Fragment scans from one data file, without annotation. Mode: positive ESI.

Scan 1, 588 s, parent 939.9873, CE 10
**Weak (below 20%)** 745.886 189.016
**Strong (above 20% of base peak)** 939.986

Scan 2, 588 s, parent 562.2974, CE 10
**Weak (below 20%)** 391.207
**Strong (above 20% of base peak)** 562.297

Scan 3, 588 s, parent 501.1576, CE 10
**Weak (below 20%)** 178.229
**Strong (above 20% of base peak)** 501.157

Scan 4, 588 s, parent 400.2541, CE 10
**Weak (below 20%)** 365.148 354.131 332.948 328.204 286.139 116.070
**Strong (above 20% of base peak)** 400.254 327.201

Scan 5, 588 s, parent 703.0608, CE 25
**Weak (below 20%)** 372.011 352.997 222.992 184.074
**Strong (above 20% of base peak)** 389.018 371.008 241.002

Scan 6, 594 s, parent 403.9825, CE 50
**Weak (below 20%)** 201.992 193.966 165.971 149.976 107.951 89.940 70.065 56.965
**Strong (above 20% of base peak)** 211.977 183.982 167.987 125.961 105.034 55.935

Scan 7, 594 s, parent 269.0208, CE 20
**Weak (below 20%)** 244.974 229.009 197.012 195.013 167.034 150.027
**Strong (above 20% of base peak)** 241.002 222.991 149.023

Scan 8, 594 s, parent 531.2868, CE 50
**Weak (below 20%)** 203.121 171.076 154.049 147.076 126.054 70.064 56.049
**Strong (above 20% of base peak)** 217.081 189.086 186.123 129.102 104.052 84.080 72.080

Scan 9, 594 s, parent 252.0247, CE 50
**Weak (below 20%)** 229.009 201.014 185.019 163.035 122.019 105.034 104.107 97.008 93.034 81.034 67.054 62.982 56.965
**Strong (above 20% of base peak)** 175.035

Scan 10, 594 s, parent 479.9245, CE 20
**Weak (below 20%)** 479.924 456.245 158.136 147.076
**Strong (above 20% of base peak)** 185.128 157.133 86.096

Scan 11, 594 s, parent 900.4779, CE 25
**Weak (below 20%)** 572.323 345.224
**Strong (above 20% of base peak)** 900.478 571.320

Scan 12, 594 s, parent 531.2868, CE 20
**Weak (below 20%)** 517.317 448.193 446.279 203.121 189.087 104.052
**Strong (above 20% of base peak)** 516.314 447.190 445.276 419.195 348.122 231.116 217.081 147.076

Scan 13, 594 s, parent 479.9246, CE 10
**Weak (below 20%)** 474.251 473.921 185.128 157.133
**Strong (above 20% of base peak)** 479.924

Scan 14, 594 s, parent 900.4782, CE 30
**Weak (below 20%)** 900.478 572.323 554.293 383.204 366.177 345.224 227.103 70.065
**Strong (above 20% of base peak)** 571.320

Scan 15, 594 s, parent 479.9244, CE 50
**Weak (below 20%)** 265.118 231.097 230.150 215.139 147.076 130.049 102.055 74.060
**Strong (above 20% of base peak)** 157.133 136.075 129.102 86.096 84.080 84.044

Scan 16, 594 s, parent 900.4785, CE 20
**Weak (below 20%)** 572.323 345.224
**Strong (above 20% of base peak)** 900.478 571.320

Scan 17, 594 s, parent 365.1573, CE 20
**Weak (below 20%)** 318.926 234.928 106.065 70.065
**Strong (above 20% of base peak)** 365.157

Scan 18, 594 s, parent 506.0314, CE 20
**Weak (below 20%)** 502.030 501.779 501.529 488.591 488.319 488.257 459.914 459.246 416.231 401.287 288.203 159.091 129.102
**Strong (above 20% of base peak)** 506.031

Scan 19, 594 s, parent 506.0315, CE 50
**Weak (below 20%)** 173.128 170.060 132.080 84.044
**Strong (above 20% of base peak)** 175.118 159.091 130.064 129.102 110.071 102.054 86.096 84.080 70.064 60.044

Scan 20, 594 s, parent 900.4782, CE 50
**Weak (below 20%)** 366.177 269.125 251.114 227.103 226.119 225.171 199.108 187.144 115.087 113.071 112.087 86.097 84.045
**Strong (above 20% of base peak)** 70.065

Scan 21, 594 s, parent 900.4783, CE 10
**Weak (below 20%)** 571.320 189.016
**Strong (above 20% of base peak)** 900.478

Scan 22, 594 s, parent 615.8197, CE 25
**Weak (below 20%)** 557.280 503.282 500.246 484.930 258.109 240.098 229.118 228.134 195.113 129.102 102.055 84.081
**Strong (above 20% of base peak)** 615.820 246.145

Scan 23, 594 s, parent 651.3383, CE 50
**Weak (below 20%)** 629.288 272.135 195.113 183.113 129.066 101.071 86.097
**Strong (above 20% of base peak)** 500.246 255.109 129.102 102.055 84.081 84.045 72.081

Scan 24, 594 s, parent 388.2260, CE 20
**Weak (below 20%)** 388.226 379.220 324.704 324.202 316.692 315.197 306.684 294.168 154.086
**Strong (above 20% of base peak)** 316.190 315.689 172.097

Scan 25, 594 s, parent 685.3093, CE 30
**Weak (below 20%)** 249.123 201.124 173.129 118.087 102.055 84.081
**Strong (above 20% of base peak)** 571.320 219.134 217.082 189.087 129.102 120.081 74.060 72.081

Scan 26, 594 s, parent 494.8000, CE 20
**Weak (below 20%)** 431.278 430.776 422.765 421.771 409.255 401.243 215.139 171.113
**Strong (above 20% of base peak)** 494.800 486.296 485.794 422.263 400.741 172.097

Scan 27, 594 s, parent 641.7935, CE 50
**Weak (below 20%)** 231.098 230.150 219.134 213.087 173.129 118.087 56.050
**Strong (above 20% of base peak)** 129.102 120.081 102.055 84.081 84.045 74.060 72.081

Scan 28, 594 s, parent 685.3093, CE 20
**Weak (below 20%)** 685.308 676.805 676.304 627.272 626.770 346.125 220.138 189.087 120.081 118.087 74.060 72.081
**Strong (above 20% of base peak)** 219.134 217.082

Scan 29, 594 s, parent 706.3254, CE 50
**Weak (below 20%)** 284.124 228.098 215.103 213.124 169.097 157.134 142.087 131.082 127.087 60.045
**Strong (above 20% of base peak)** 187.108 157.061 86.097 72.081

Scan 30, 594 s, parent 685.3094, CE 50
**Weak (below 20%)** 217.082 154.050 118.087 60.045
**Strong (above 20% of base peak)** 189.087 129.102 126.055 120.081 102.055 84.081 84.045 74.060 72.081 70.065

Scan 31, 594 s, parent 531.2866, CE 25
**Weak (below 20%)** 517.317 419.195 349.125 147.076 129.102
**Strong (above 20% of base peak)** 516.313 447.190 445.277 348.122 231.116 217.081 203.121 189.087 104.052

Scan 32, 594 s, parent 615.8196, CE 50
**Weak (below 20%)** 229.118 228.134 195.113 129.066 86.097 70.065
**Strong (above 20% of base peak)** 500.246 255.109 183.113 129.102 102.055 84.081 84.045 72.081

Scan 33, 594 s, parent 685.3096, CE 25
**Weak (below 20%)** 571.320 346.125 249.124 220.138 201.124 173.129 129.102 118.087 72.081
**Strong (above 20% of base peak)** 219.134 217.082 189.087 120.081 74.060

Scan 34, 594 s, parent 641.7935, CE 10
**Weak (below 20%)** 633.791 633.289 632.788 624.282 623.783 583.755 583.254 574.749 574.249 423.224 259.093 219.134 118.086
**Strong (above 20% of base peak)** 641.793

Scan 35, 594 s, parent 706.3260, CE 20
**Weak (below 20%)** 706.326 555.277 545.293 492.230 474.219 456.209 443.196 359.193 247.129 215.103
**Strong (above 20% of base peak)** 573.288 460.204 442.193 371.156

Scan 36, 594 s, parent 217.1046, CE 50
**Weak (below 20%)** 194.944 126.091 105.070 84.960 55.054
**Strong (above 20% of base peak)** 166.979 138.984 91.054 90.948 84.081 72.937 70.065 56.965 55.934

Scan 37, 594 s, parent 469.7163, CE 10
**Weak (below 20%)** 464.944 463.950 446.931 445.937 404.986 390.020 389.018 372.011 371.007 357.931 338.889 320.958 302.923
**Strong (above 20% of base peak)** 469.716

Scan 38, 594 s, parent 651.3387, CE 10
**Weak (below 20%)** 609.926 485.136 484.136 189.016
**Strong (above 20% of base peak)** 651.338

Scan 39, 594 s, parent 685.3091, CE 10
**Weak (below 20%)** 676.802 676.305 627.271 626.770 577.271 423.224 405.214 346.124 220.137 219.134 217.082 189.016
**Strong (above 20% of base peak)** 685.309

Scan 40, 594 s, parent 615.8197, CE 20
**Weak (below 20%)** 607.311 574.981 566.285 558.308 557.280 500.246 484.930 467.932 466.920 246.145 229.118 228.134 189.016
**Strong (above 20% of base peak)** 615.820

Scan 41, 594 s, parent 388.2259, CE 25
**Weak (below 20%)** 324.704 324.202 316.692 315.197 306.683 294.168 288.192 263.160 197.128 173.100
**Strong (above 20% of base peak)** 316.190 315.689 172.097 154.086

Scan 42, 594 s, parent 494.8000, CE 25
**Weak (below 20%)** 486.297 422.765 401.243 337.209 263.160
**Strong (above 20% of base peak)** 494.800 485.795 430.776 422.263 400.741 215.139 172.097 171.113 154.086

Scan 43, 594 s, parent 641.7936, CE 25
**Weak (below 20%)** 259.093 249.124 241.082 231.098 220.138 201.124 173.129 129.102 102.055
**Strong (above 20% of base peak)** 219.134 120.081 118.087 74.060 72.081

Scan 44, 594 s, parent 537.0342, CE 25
**Weak (below 20%)** 389.018 372.011 352.997 259.013 242.005
**Strong (above 20% of base peak)** 371.007 241.002 222.992

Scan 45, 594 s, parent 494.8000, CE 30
**Weak (below 20%)** 422.264 401.244 400.742 385.244 342.202 337.210 336.719 263.160 197.128 173.100
**Strong (above 20% of base peak)** 215.139 172.097 171.113 154.086

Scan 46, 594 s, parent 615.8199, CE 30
**Strong (above 20% of base peak)** 615.820 500.246 258.109 246.145 240.098 229.118 228.134 195.113 129.102 102.055 101.071 84.081 84.045 72.081

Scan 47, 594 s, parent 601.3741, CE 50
**Weak (below 20%)** 367.234 215.139 214.155 196.144 171.113 155.089 153.102
**Strong (above 20% of base peak)** 197.128 172.097 154.086

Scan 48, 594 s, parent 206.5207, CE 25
**Weak (below 20%)** 149.023 139.015 121.005 56.965
**Strong (above 20% of base peak)** 195.013 186.008 130.010

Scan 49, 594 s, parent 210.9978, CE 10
**Strong (above 20% of base peak)** 210.998 62.982

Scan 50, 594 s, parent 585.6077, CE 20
**Weak (below 20%)** 580.272 579.938 579.604 547.600 547.265 546.240 514.910 514.576 514.242 508.574 481.719 431.194 352.160
**Strong (above 20% of base peak)** 585.607

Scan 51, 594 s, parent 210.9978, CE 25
**Strong (above 20% of base peak)** 62.982

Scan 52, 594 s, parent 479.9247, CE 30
**Weak (below 20%)** 259.092 248.124 243.134 241.082 231.098 215.139 185.128 130.050 129.102 84.044
**Strong (above 20% of base peak)** 157.133 147.076 136.076 86.096

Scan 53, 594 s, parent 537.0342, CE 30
**Weak (below 20%)** 371.008 264.018 259.013 242.005
**Strong (above 20% of base peak)** 241.002 222.992

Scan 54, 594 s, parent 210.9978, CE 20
**Weak (below 20%)** 210.998
**Strong (above 20% of base peak)** 62.982

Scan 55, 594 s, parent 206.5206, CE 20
**Weak (below 20%)** 149.023 130.010
**Strong (above 20% of base peak)** 195.013 186.007

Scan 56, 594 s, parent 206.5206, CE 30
**Weak (below 20%)** 172.010 149.023 139.015 56.965
**Strong (above 20% of base peak)** 195.013 186.008 130.010 121.005

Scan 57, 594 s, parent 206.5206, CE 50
**Weak (below 20%)** 149.023 139.015 121.029 111.999 98.002 92.026 84.005
**Strong (above 20% of base peak)** 130.010 121.005 116.013 107.007 93.010 56.965

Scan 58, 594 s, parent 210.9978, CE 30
**Strong (above 20% of base peak)** 62.982

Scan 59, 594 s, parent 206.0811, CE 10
**Weak (below 20%)** 195.013 188.070 186.007 178.086 171.986 149.023
**Strong (above 20% of base peak)** 206.081

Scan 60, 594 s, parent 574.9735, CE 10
**Weak (below 20%)** 574.870 574.679 574.557
**Strong (above 20% of base peak)** 575.307 574.972

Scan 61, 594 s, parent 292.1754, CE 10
**Weak (below 20%)** 274.165 268.997 268.942 264.018 252.025 246.170 246.009 241.002 232.154 222.991 210.998 149.023 120.066
**Strong (above 20% of base peak)** 292.176

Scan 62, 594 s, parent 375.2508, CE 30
**Weak (below 20%)** 335.166 333.852 264.872 250.938 249.109 232.928 230.915 204.933 135.002 90.975 82.943 80.947 72.079
**Strong (above 20% of base peak)** 375.250

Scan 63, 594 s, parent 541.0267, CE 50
**Weak (below 20%)** 263.005 245.998 242.005 241.002 215.023 198.016 197.012 182.995
**Strong (above 20% of base peak)** 244.995 226.984 219.016 201.005 60.958 56.965

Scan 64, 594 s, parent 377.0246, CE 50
**Weak (below 20%)** 230.012 210.998 203.030 199.045 116.966 72.081 60.958 56.965
**Strong (above 20% of base peak)** 229.009 185.019 175.035 149.023 105.034 62.982

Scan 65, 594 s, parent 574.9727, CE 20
**Weak (below 20%)** 569.966 569.632 569.298 540.787 540.285 531.608 531.274 484.245 483.742 420.215 419.713 363.171 86.094
**Strong (above 20% of base peak)** 574.972

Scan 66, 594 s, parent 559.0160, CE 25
**Weak (below 20%)** 428.998 410.993 393.993 374.979 263.987 245.977
**Strong (above 20% of base peak)** 392.989 262.984 244.973

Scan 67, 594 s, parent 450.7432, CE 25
**Weak (below 20%)** 428.798 427.771 426.800 410.788 336.803 330.166 320.793 318.792 286.164 188.148 74.060
**Strong (above 20% of base peak)** 338.803 215.139 187.144

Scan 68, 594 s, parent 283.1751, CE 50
**Weak (below 20%)** 211.131 192.911 102.970 90.948 90.063 85.028
**Strong (above 20% of base peak)** 210.922 135.100 134.096 89.060 84.960 57.070 56.965 55.934

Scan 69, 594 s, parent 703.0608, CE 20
**Weak (below 20%)** 372.011 241.002 184.074
**Strong (above 20% of base peak)** 389.018 371.007

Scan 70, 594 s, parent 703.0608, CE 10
**Weak (below 20%)** 538.037 372.011 189.016
**Strong (above 20% of base peak)** 537.034 389.018 371.007

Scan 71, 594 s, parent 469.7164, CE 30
**Weak (below 20%)** 439.191 419.193 86.097
**Strong (above 20% of base peak)** 469.716 448.204 447.703 371.007 354.137 339.923 305.137 241.002 222.991 187.144 72.081

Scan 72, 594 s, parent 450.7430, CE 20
**Weak (below 20%)** 343.677 286.163 216.143 188.147 74.060
**Strong (above 20% of base peak)** 330.166 215.139 187.144

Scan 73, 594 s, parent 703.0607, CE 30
**Weak (below 20%)** 389.018 372.011 352.997 259.013 184.074
**Strong (above 20% of base peak)** 371.007 241.002 222.992

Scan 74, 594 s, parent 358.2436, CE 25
**Weak (below 20%)** 334.807 324.823 315.886 293.898 248.901 221.914 86.097 84.960
**Strong (above 20% of base peak)** 335.854 327.201 266.911 177.112 133.086 89.060

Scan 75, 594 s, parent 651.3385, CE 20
**Weak (below 20%)** 642.826 629.290 607.316 606.814 593.825 592.816 557.281 500.247 485.272 485.137 189.016 184.073 84.081
**Strong (above 20% of base peak)** 651.338

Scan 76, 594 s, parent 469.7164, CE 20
**Weak (below 20%)** 448.204 447.703 389.018 372.011 371.007 339.922 320.959 241.002 217.082 189.087 129.102 118.087 72.081
**Strong (above 20% of base peak)** 469.716

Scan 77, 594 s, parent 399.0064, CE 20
**Weak (below 20%)** 250.990 233.983 210.998 62.982
**Strong (above 20% of base peak)** 232.980

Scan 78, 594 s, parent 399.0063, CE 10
**Weak (below 20%)** 250.991 233.983 210.998
**Strong (above 20% of base peak)** 399.006 232.980

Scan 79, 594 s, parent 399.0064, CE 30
**Weak (below 20%)** 250.990 233.983 210.998 171.005
**Strong (above 20% of base peak)** 232.980 62.982

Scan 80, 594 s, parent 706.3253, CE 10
**Weak (below 20%)** 688.314 574.290 555.277 492.230 461.207 460.203 442.193 405.198 389.166 189.016
**Strong (above 20% of base peak)** 706.325 573.287

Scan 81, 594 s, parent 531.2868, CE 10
**Weak (below 20%)** 517.316 448.193 446.279 388.255 348.122 260.160 217.082
**Strong (above 20% of base peak)** 531.286 516.313 447.190 445.276 147.076

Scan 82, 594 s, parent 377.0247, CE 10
**Weak (below 20%)** 377.026 371.960 360.017 212.001
**Strong (above 20% of base peak)** 359.014 229.009 210.998

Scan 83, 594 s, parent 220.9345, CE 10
**Weak (below 20%)** 220.934 198.043 193.003 175.027 162.007 157.028 139.018 137.987 89.059
**Strong (above 20% of base peak)** 198.001 133.086 90.976

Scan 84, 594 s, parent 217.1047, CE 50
**Weak (below 20%)** 194.943 126.091 104.987 91.054 84.081 74.931 72.937 70.065 55.054
**Strong (above 20% of base peak)** 114.971 90.948 84.960 56.965 55.934

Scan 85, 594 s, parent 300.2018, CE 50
**Weak (below 20%)** 226.894 208.883 204.933 194.949 163.885 102.970 93.057 55.934
**Strong (above 20% of base peak)** 176.938 158.928 106.065 89.059 84.959 56.964

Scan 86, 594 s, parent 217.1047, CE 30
**Weak (below 20%)** 200.128 198.113 194.943 176.972 166.979 149.012 126.091 114.971 105.070 96.961 91.054 84.960 56.965
**Strong (above 20% of base peak)** 217.105

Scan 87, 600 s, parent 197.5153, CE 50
**Weak (below 20%)** 152.053 149.023 121.029 72.081 57.935
**Strong (above 20% of base peak)** 140.985 130.010 121.005 116.012 107.007 93.010 92.026 70.065 56.965

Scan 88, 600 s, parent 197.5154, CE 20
**Weak (below 20%)** 179.002 175.035 169.134 156.048 152.053 139.015 112.976 72.081 56.965
**Strong (above 20% of base peak)** 195.013 186.007 149.023 130.010 121.005

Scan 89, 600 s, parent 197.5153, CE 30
**Weak (below 20%)** 195.013 186.990 175.035 152.053 149.023 139.015 116.012 112.976 107.007 72.081 70.065 56.965
**Strong (above 20% of base peak)** 130.010 121.005

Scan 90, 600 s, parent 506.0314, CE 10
**Strong (above 20% of base peak)** 506.282 506.031

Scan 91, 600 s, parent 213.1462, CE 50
**Weak (below 20%)** 149.985 131.974 126.924 120.981 108.958 108.913 102.970
**Strong (above 20% of base peak)** 149.940 90.947 90.903 84.959 72.937 56.964 55.934

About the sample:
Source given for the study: Homo sapiens
Study: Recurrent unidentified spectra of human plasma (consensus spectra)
